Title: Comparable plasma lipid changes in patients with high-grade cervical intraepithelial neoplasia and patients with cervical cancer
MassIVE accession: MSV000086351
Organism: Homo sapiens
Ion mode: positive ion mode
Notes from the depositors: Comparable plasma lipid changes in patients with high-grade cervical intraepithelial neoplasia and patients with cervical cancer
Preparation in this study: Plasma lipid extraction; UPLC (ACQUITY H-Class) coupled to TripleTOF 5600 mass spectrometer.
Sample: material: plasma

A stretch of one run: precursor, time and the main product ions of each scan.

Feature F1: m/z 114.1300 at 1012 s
strong (>30%): 55.0605 69.0334 69.0733 72.0497 79.0529 79.0604 85.9414 86.0672 86.1013 96.0845 97.0648 97.0717 114.1279

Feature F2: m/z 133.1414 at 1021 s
strong (>30%): 133.1402
medium (5-30%): 72.0880 87.0978 87.1031
weak (<5%): 59.0741 69.0532 74.0299 86.0972 87.0451 88.0206 90.0912 91.0243 91.0972 103.0579

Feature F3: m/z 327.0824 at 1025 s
strong (>30%): 98.9851 174.9844 174.9957 250.9942 251.0009 251.0054

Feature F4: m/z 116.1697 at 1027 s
strong (>30%): 74.0982
medium (5-30%): 72.0834

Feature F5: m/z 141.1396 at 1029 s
strong (>30%): 141.1361 141.1394
medium (5-30%): 99.0557 99.9761
weak (<5%): 54.9913 55.0553 64.9311 67.0591 71.0542 80.9446 80.9522 82.0223 82.0287 82.9475

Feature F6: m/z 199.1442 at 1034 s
strong (>30%): 111.1156 158.0097 158.0168 199.1427
medium (5-30%): 69.0768 98.9783 157.9760

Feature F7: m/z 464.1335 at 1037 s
strong (>30%): 431.0806 431.0894 447.1089 447.1149 447.1239 464.1388
medium (5-30%): 429.0823

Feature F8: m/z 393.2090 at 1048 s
strong (>30%): 393.2059 393.2143
medium (5-30%): 59.0623 149.0199 149.0285 150.0271 151.0308 169.0368 280.1612 304.9923

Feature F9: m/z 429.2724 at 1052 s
strong (>30%): 429.2696
medium (5-30%): 59.0687 371.1440 388.2732

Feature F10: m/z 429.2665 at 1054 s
strong (>30%): 429.2639 429.2727
medium (5-30%): 301.1378 371.1769

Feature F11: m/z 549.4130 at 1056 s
strong (>30%): 549.4139
medium (5-30%): 59.0633 177.1163 489.2510 540.8995

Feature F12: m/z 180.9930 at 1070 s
strong (>30%): 139.9970 140.0037 163.9921 163.9975 180.9901 180.9958
medium (5-30%): 122.9720 122.9798

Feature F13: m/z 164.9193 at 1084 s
strong (>30%): 164.9179 164.9233
medium (5-30%): 109.0817 136.1058

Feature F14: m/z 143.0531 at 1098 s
strong (>30%): 84.0814 101.1083
medium (5-30%): 59.0592 60.0481 82.9979 83.0070 101.0103 102.0909 143.0529

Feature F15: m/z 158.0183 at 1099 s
strong (>30%): 98.9728 98.9756 98.9784 158.0151 158.0187
medium (5-30%): 97.9913 97.9983 98.9826 116.9496 139.9953
weak (<5%): 54.9945

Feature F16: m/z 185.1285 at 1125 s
strong (>30%): 84.0811 102.0108 125.0267 126.0875 144.0582 170.0891 185.1287
medium (5-30%): 59.0709

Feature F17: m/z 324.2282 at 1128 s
strong (>30%): 279.1543 324.2264 324.2315
medium (5-30%): 149.0213 205.0822 238.9082 282.1818 307.1772 307.2515

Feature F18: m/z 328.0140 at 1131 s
strong (>30%): 174.9882 250.9986 251.9956 252.0046 283.1840 311.2490 311.2639 328.0151

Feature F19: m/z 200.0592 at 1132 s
strong (>30%): 98.9712 98.9768 98.9796 140.0001 158.9897 158.9968
medium (5-30%): 98.9839 139.9950 158.0131 159.0306 200.0628

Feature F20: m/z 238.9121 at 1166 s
strong (>30%): 89.0618 133.0817 151.0985 177.1088 194.9227 197.0828 197.0967 197.1383 221.1452 238.9107
